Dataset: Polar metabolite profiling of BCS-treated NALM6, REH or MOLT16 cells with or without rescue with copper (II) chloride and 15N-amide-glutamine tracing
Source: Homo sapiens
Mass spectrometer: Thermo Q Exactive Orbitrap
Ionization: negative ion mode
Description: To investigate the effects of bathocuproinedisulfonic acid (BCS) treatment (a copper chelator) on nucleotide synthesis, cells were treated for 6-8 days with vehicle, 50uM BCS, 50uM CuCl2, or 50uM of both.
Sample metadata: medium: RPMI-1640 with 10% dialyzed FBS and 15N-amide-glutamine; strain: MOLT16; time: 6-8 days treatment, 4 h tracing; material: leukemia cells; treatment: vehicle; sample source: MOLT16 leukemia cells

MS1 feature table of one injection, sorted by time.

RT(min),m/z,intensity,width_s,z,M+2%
2.97,734.008,2.9e5,15,1,-
2.97,763.034,2.8e5,16,1,-
2.97,199.992,2.5e5,19,-,-
2.97,158.084,2.2e5,23,-,-
2.97,135.068,2.1e5,21,-,-
2.97,198.987,1.9e5,7,-,-
2.97,83.025,1.8e5,70,-,-
2.97,127.005,1.6e5,6,-,-
2.97,650.041,1.5e5,12,1,-
2.99,442.933,3.1e5,32,-,-
3.00,533.993,4.0e5,16,-,-
3.00,354.030,3.8e5,16,-,-
3.00,309.020,2.6e5,19,1,-
3.00,130.933,2.4e5,34,-,-
3.00,151.995,2.0e5,31,-,-
3.00,195.042,1.5e5,10,-,-
3.02,526.133,4.3e5,11,1,-
3.02,299.041,3.2e5,13,-,-
3.02,205.063,1.9e5,28,-,-
3.02,186.115,1.7e5,12,-,-
3.02,368.966,1.5e5,19,-,-
3.05,397.948,1.5e6,26,-,-
3.05,136.042,2.1e5,60,-,-
3.05,399.943,2.1e5,24,-,-
3.07,199.984,1.5e6,25,-,-
3.07,135.053,6.9e5,20,-,-
3.07,205.161,1.7e5,7,-,-
3.07,162.905,1.6e5,9,-,-
3.07,336.020,1.5e5,20,-,-
3.10,179.048,4.7e5,37,-,-
3.10,219.042,4.5e5,20,-,-
3.10,398.952,2.8e5,19,-,-
3.10,210.042,1.8e5,40,-,-
3.10,151.007,1.5e5,9,-,-
3.12,149.999,2.0e6,77,-,-
3.12,209.058,9.8e5,29,-,-
3.12,564.004,3.8e5,12,1,-
3.12,250.019,2.9e5,18,-,-
3.12,251.068,2.5e5,16,-,-
3.12,149.002,2.2e5,10,-,-
3.12,778.564,1.8e5,12,-,-
3.12,198.987,1.7e5,12,-,-
3.12,123.904,1.5e5,31,-,-
3.12,178.930,1.5e5,42,-,-
3.15,126.970,1.5e6,9,-,-
3.15,340.014,3.8e5,14,1,-
3.15,122.004,2.9e5,66,-,-
3.15,165.998,2.6e5,34,-,-
3.15,578.073,2.4e5,11,-,-
3.15,197.979,2.2e5,13,-,-
3.15,398.019,1.7e5,18,-,-
3.15,213.983,1.4e5,20,-,-
3.15,449.013,1.4e5,28,-,-
3.16,311.089,1.7e5,19,-,-
3.17,202.037,3.0e5,18,-,-
3.17,148.989,1.8e5,6,-,-
3.17,279.099,1.5e5,6,-,-
3.19,212.058,1.9e5,23,-,-
3.21,490.882,1.1e6,37,-,-
3.21,379.992,2.4e5,19,-,-
3.22,287.998,4.7e5,18,-,-
3.22,224.979,3.8e5,56,-,-
3.22,179.057,1.5e5,10,-,-
3.22,194.066,1.5e5,7,-,-
3.22,207.042,1.5e5,9,-,-
3.22,157.088,1.4e5,15,-,-
3.24,378.990,1.5e6,23,-,-
3.24,443.095,9.3e5,47,-,-
3.24,492.877,3.2e5,28,-,-
3.24,175.053,3.1e5,22,-,-
3.24,491.885,2.2e5,37,-,-
3.24,206.094,2.0e5,15,-,-
3.24,480.892,1.8e5,18,-,-
3.26,341.063,1.6e5,19,-,-
3.27,193.063,1.1e6,29,-,-
3.27,122.009,8.5e5,76,-,-
3.27,441.080,4.0e5,19,1,-
3.27,223.073,2.5e5,25,-,-
3.27,179.990,2.2e5,67,-,-
3.27,292.975,1.6e5,15,-,-
3.27,257.031,1.4e5,16,-,-
3.29,256.047,1.2e6,38,1,-
3.29,597.014,1.8e5,35,-,-
3.29,186.006,8.0e5,16,-,-
3.29,171.014,5.9e5,17,-,-
3.29,195.005,4.3e5,67,-,-
3.29,178.985,3.0e5,32,-,-
3.29,129.057,2.8e5,47,-,-
3.29,182.047,2.3e5,19,-,-
3.29,204.977,2.2e5,6,-,-
3.29,133.996,1.7e5,22,-,-
3.32,163.053,8.9e5,57,-,-
3.32,87.045,2.8e5,25,-,-
3.32,112.042,2.3e5,6,-,-
3.32,153.976,2.2e5,12,-,-
3.32,83.025,1.9e5,9,-,-
3.32,458.877,1.8e5,18,-,-
3.32,137.064,1.7e5,12,-,-
3.32,115.042,1.7e5,10,-,-
3.32,886.555,1.7e5,10,-,-
3.32,134.050,1.6e5,6,-,-
3.33,410.020,1.8e5,15,-,-
3.34,290.980,1.7e6,30,-,-
3.34,89.025,1.6e6,13,-,-
3.34,135.032,1.3e6,16,-,-
3.34,161.011,1.1e6,13,-,-
3.34,152.000,1.1e6,17,-,-
3.34,154.016,9.7e5,32,-,-
3.34,320.973,6.7e5,18,-,-
3.34,71.014,5.0e5,32,-,-
3.34,321.966,4.5e5,16,-,-
3.34,153.990,2.8e5,12,-,-
3.34,171.989,2.5e5,20,-,-
3.34,167.000,2.4e5,13,-,-
3.34,437.013,2.0e5,25,-,-
3.34,151.007,1.7e5,15,-,-
3.34,140.013,1.7e5,6,-,-
3.36,444.099,2.2e5,40,-,-
3.36,396.999,1.5e6,32,1,-
3.36,117.021,1.4e6,15,-,-
3.36,147.031,3.0e5,70,-,-
3.36,856.609,2.5e5,7,-,-
3.36,149.995,1.8e5,12,-,-
3.36,96.960,1.8e5,9,-,-
3.36,152.037,1.6e5,6,-,-
3.36,584.909,1.5e5,12,-,-
3.39,512.062,5.4e5,13,-,-
3.39,96.978,2.7e5,64,-,-
3.39,526.132,2.3e5,16,1,-
3.39,113.026,2.3e5,45,-,-
3.39,337.981,2.2e5,26,-,-
3.39,127.005,1.7e5,19,-,-
3.39,394.072,1.5e5,4,-,-
3.41,216.934,6.6e5,33,-,-
3.41,94.996,4.1e5,6,-,-
3.41,106.997,2.8e5,12,-,-
3.41,230.995,2.4e5,17,-,-
3.41,126.021,1.8e5,6,-,-
3.41,262.919,1.6e5,12,-,-
3.41,277.976,1.5e5,6,-,-
3.44,150.987,1.7e6,42,-,-
3.44,275.988,7.6e5,26,-,-
3.44,135.100,3.1e5,33,-,-
3.44,462.901,3.0e5,35,-,-
3.44,170.981,1.9e5,7,-,-
3.44,168.014,1.7e5,9,-,-
3.44,288.073,1.6e5,9,-,-
3.44,321.976,1.5e5,15,-,-
3.46,392.987,4.5e5,33,-,-
3.46,286.057,3.4e5,15,-,-
3.46,157.964,2.7e5,7,-,-
3.46,254.031,2.0e5,17,-,-
3.46,426.890,2.0e5,5,-,-
3.46,101.061,1.6e5,12,-,-
3.46,246.990,1.5e5,12,-,-
3.48,366.980,2.0e6,33,-,-
3.48,291.983,2.3e5,28,-,-
3.49,151.965,1.9e6,39,-,-
3.49,85.030,5.8e5,38,-,-
3.49,169.016,3.6e5,16,-,-
3.49,828.577,2.4e5,10,-,-
3.49,150.040,2.3e5,6,-,-
3.49,404.930,2.2e5,20,-,-
3.49,137.064,2.0e5,15,-,-
3.49,380.056,1.6e5,36,-,-
3.49,240.997,1.6e5,3,-,-
3.51,167.990,1.8e6,41,-,-
3.51,260.923,9.9e5,38,-,-
3.51,886.855,5.6e5,19,-,-
3.51,552.937,5.2e5,16,1,-
3.51,448.920,5.2e5,17,1,-
3.51,153.990,3.9e5,12,-,-
3.51,186.966,3.9e5,17,-,-
3.51,145.016,3.5e5,34,-,-
3.51,179.002,2.9e5,12,-,-
3.51,154.971,2.9e5,12,-,-
3.51,152.940,2.4e5,7,-,-
3.51,888.852,2.4e5,7,-,-
3.51,806.593,1.8e5,6,-,-
3.51,241.218,1.7e5,6,-,-
3.51,339.201,1.5e5,9,-,-
3.53,268.047,1.1e6,20,-,-
3.53,426.700,4.4e5,5,-,-
3.53,339.962,1.4e6,33,-,-
3.53,211.074,1.3e6,22,-,-
3.53,426.914,1.1e6,16,-,-
3.53,184.970,5.7e5,17,-,-
3.53,127.005,5.2e5,19,-,-
3.53,115.005,5.2e5,19,-,-
3.53,111.058,4.9e5,17,-,-
3.53,106.997,4.6e5,6,-,-
3.53,426.899,4.4e5,19,-,-
3.53,165.021,3.3e5,7,-,-
3.53,112.014,2.8e5,10,-,-
3.53,98.991,2.4e5,7,-,-
3.53,152.056,2.4e5,20,-,-
3.53,248.081,2.2e5,9,-,-
3.53,748.529,2.1e5,6,-,-
3.53,794.557,1.8e5,6,-,-
3.53,236.106,1.5e5,6,-,-
3.55,414.938,2.7e5,16,-,-
3.56,136.996,1.1e6,89,-,-
3.56,87.009,1.0e6,16,-,-
3.56,168.968,9.0e5,41,-,-
3.56,426.962,8.7e5,19,-,-
3.56,113.962,7.9e5,29,-,-
3.56,876.865,4.8e5,15,-,-
3.56,152.997,4.3e5,15,-,-
3.56,269.031,2.5e5,3,-,-
3.56,233.156,2.3e5,9,-,-
3.56,165.042,2.2e5,7,-,-
3.56,267.063,1.6e5,6,-,-
3.58,340.963,1.6e5,10,-,-
3.58,73.030,1.5e6,14,-,-
3.58,94.996,6.9e5,10,-,-
3.58,184.953,5.4e5,6,-,-
3.58,371.110,3.4e5,29,-,-
3.58,229.036,2.6e5,10,-,-
3.58,295.964,2.5e5,13,-,-
3.58,184.980,2.4e5,13,-,-
3.58,137.984,2.0e5,9,-,-
3.60,426.908,1.4e6,33,1,-
3.60,339.084,4.0e5,16,-,-
3.61,187.962,8.7e5,20,-,-
3.61,83.014,7.3e5,17,-,-
3.61,228.052,5.9e5,8,-,-
3.61,209.004,4.7e5,53,-,-
3.61,335.948,4.6e5,19,-,-
3.61,106.737,4.2e5,23,-,-
3.61,154.971,3.7e5,6,-,-
3.61,92.998,3.6e5,15,-,-
3.61,127.978,3.2e5,10,-,-
3.61,172.955,3.0e5,15,-,-
3.61,201.983,2.7e5,16,-,-
3.61,382.985,2.4e5,9,-,-
3.61,165.998,2.4e5,6,-,-
3.61,522.960,2.3e5,4,-,-
3.61,169.009,2.3e5,9,-,-
3.61,262.962,2.3e5,9,-,-
3.61,341.957,2.2e5,15,-,-
3.61,128.982,2.1e5,6,-,-
3.61,151.995,2.1e5,6,-,-
3.61,177.998,2.0e5,7,-,-
3.61,323.983,1.4e5,13,-,-
3.63,367.971,1.4e6,32,1,-
3.63,212.966,1.3e6,26,2,-
3.63,194.012,8.0e5,79,-,-
3.63,144.960,7.0e5,28,-,-
3.63,153.989,6.7e5,9,-,-
3.63,106.997,6.1e5,7,-,-
3.63,426.702,5.4e5,14,-,-
3.63,427.168,5.2e5,9,-,-
3.63,126.988,4.6e5,9,-,-
3.63,199.949,4.1e5,22,-,-
3.63,183.042,4.1e5,20,-,-
3.63,282.008,3.6e5,16,-,-
3.63,105.023,2.7e5,7,-,-
3.63,135.016,2.4e5,6,-,-
3.63,323.089,2.1e5,9,-,-
3.63,170.981,2.0e5,7,-,-
3.63,425.996,1.8e5,6,-,-
3.63,260.002,1.6e5,3,-,-
3.63,223.073,1.5e5,3,-,-
3.65,150.003,2.2e6,96,-,-
3.65,185.962,1.5e6,46,-,-
3.65,340.954,1.5e6,23,-,-
3.65,322.981,6.9e5,23,-,-
3.65,366.970,6.3e5,14,-,-
3.65,844.893,4.9e5,12,-,-
3.65,83.991,4.3e5,14,-,-
3.65,183.954,4.1e5,6,-,-
3.65,105.020,3.9e5,12,-,-
3.65,116.966,3.7e5,12,-,-
3.65,93.046,3.2e5,10,-,-
3.65,108.004,2.6e5,6,-,-
3.67,430.928,1.2e6,28,-,-
3.67,394.924,2.5e5,6,-,-
3.68,140.973,5.3e5,9,-,-
3.68,87.885,5.2e5,6,-,-
3.68,750.544,4.2e5,7,-,-
3.68,109.989,4.2e5,7,-,-
3.68,370.036,3.5e5,8,-,-
3.68,263.955,2.8e5,14,-,-
3.68,394.766,2.7e5,4,-,-
3.68,279.099,2.4e5,10,-,-
3.70,294.961,1.9e6,35,-,-
3.70,190.971,1.2e6,20,-,-
3.70,94.996,9.5e5,7,-,-
3.70,167.960,7.0e5,14,-,-
3.70,220.020,6.1e5,10,-,-
3.70,191.021,4.7e5,32,-,-
3.70,139.983,4.1e5,10,-,-
3.70,124.061,4.0e5,9,-,-
3.70,308.960,3.9e5,11,-,-
3.70,139.030,2.5e5,6,-,-
3.72,520.965,1.1e6,21,1,-
3.73,153.989,1.1e6,10,-,-
3.73,152.985,8.0e5,7,-,-
3.73,108.996,4.7e5,16,-,-
3.73,143.960,3.2e5,16,-,-
3.73,228.009,3.1e5,4,-,-
3.73,529.965,2.9e5,4,-,-
3.73,307.126,2.8e5,4,-,-
3.73,275.014,2.7e5,4,-,-
3.73,260.093,2.6e5,4,-,-
3.75,395.169,8.6e5,7,-,-
3.75,156.967,1.4e6,32,-,-
3.75,139.965,1.3e6,23,-,-
3.75,226.009,1.2e6,5,-,-
3.75,183.079,7.8e5,17,-,-
3.75,261.991,7.3e5,3,-,-
3.75,84.976,5.6e5,9,-,-
3.75,233.978,4.1e5,6,-,-
3.77,192.032,1.8e6,32,-,-
3.77,87.996,5.1e5,7,-,-
3.77,185.029,4.9e5,17,-,-
3.77,259.874,4.0e5,9,-,-
3.77,395.761,3.8e5,4,-,-
3.79,259.964,3.9e5,3,-,-
3.80,127.973,1.3e6,33,-,-
3.80,139.031,6.4e5,7,-,-
3.80,286.972,4.4e5,6,-,-
3.82,258.089,2.3e6,5,-,-
3.82,394.757,2.2e6,7,-,-
3.82,306.968,1.2e6,6,-,-
3.82,258.999,1.1e6,5,-,-
3.82,307.004,1.0e6,7,-,-
3.82,141.021,8.7e5,41,-,-
3.82,108.005,7.6e5,9,-,-
3.82,80.980,7.5e5,9,-,-
3.82,310.978,5.4e5,12,-,-
3.82,244.008,4.0e5,4,-,-
3.84,594.980,7.6e5,7,-,-
3.85,106.997,2.0e6,13,-,-
3.85,261.975,1.6e6,6,-,-
3.85,812.921,1.5e6,9,-,-
3.85,92.014,1.3e6,26,-,-
3.85,290.958,7.5e5,9,-,-
3.85,395.016,6.9e5,4,-,-
3.85,281.079,5.6e5,13,-,-
3.85,247.978,5.4e5,6,-,-
3.87,394.763,1.9e6,5,-,-
3.87,128.966,2.2e6,39,-,-
3.87,302.967,1.3e6,10,-,-
3.87,346.051,1.2e6,6,-,-
3.87,108.977,1.1e6,9,-,-
3.87,258.027,8.6e5,10,-,-
3.87,109.985,7.0e5,20,-,-
3.89,243.991,5.3e5,7,-,-
3.90,255.063,1.5e6,25,-,-
3.90,87.996,1.2e6,9,-,-
3.90,394.916,1.1e6,6,-,-
3.90,291.950,8.5e5,10,-,-
3.90,309.993,8.5e5,7,-,-
3.90,125.999,7.1e5,14,-,-
3.92,167.006,1.6e6,23,-,-
3.92,335.017,1.4e6,10,-,-
3.92,229.975,1.3e6,3,-,-
3.92,381.004,7.1e5,5,-,-
3.92,310.987,4.6e5,7,-,-
3.94,258.876,8.9e5,7,-,-
3.94,153.990,1.9e6,10,-,-
3.94,138.993,1.8e6,14,-,-
3.94,138.004,1.7e6,10,-,-
3.94,257.948,7.9e5,10,-,-
3.94,260.091,7.4e5,6,-,-
3.94,293.176,6.4e5,7,-,-
3.97,261.991,1.8e6,3,-,-
3.97,87.996,1.2e6,7,-,-
3.99,155.964,1.3e6,12,-,-
3.99,258.016,8.7e5,6,-,-
3.99,236.969,5.8e5,9,-,-
4.02,824.909,2.0e6,29,-,-
4.02,812.921,1.9e6,6,-,-
4.02,394.924,1.8e6,19,-,-
4.02,175.983,1.6e6,6,-,-
4.02,154.995,1.2e6,17,-,-
4.02,395.015,1.2e6,17,-,-
4.02,173.027,9.2e5,13,-,-
4.02,586.993,8.7e5,4,-,-
4.04,286.972,1.3e6,9,-,-
4.04,618.956,1.0e6,19,-,-
4.04,259.871,9.3e5,12,-,-
4.04,230.996,7.2e5,14,-,-
4.06,147.016,2.1e6,10,-,-
4.06,229.975,1.9e6,8,-,-
4.06,259.964,1.9e6,4,-,-
4.06,259.095,1.1e6,16,-,-
4.06,302.015,9.3e5,7,-,-
4.09,153.990,2.0e6,6,-,-
4.09,306.845,1.6e6,4,-,-
4.09,309.994,1.2e6,6,-,-
4.09,246.970,1.0e6,7,-,-
4.09,243.991,1.0e6,7,-,-
4.11,258.876,8.8e5,5,-,-
4.11,259.999,7.2e5,9,-,-
4.11,87.996,2.0e6,6,-,-
4.11,261.959,1.4e6,9,-,-
4.11,257.952,1.1e6,9,-,-
4.14,258.874,1.5e6,22,-,-
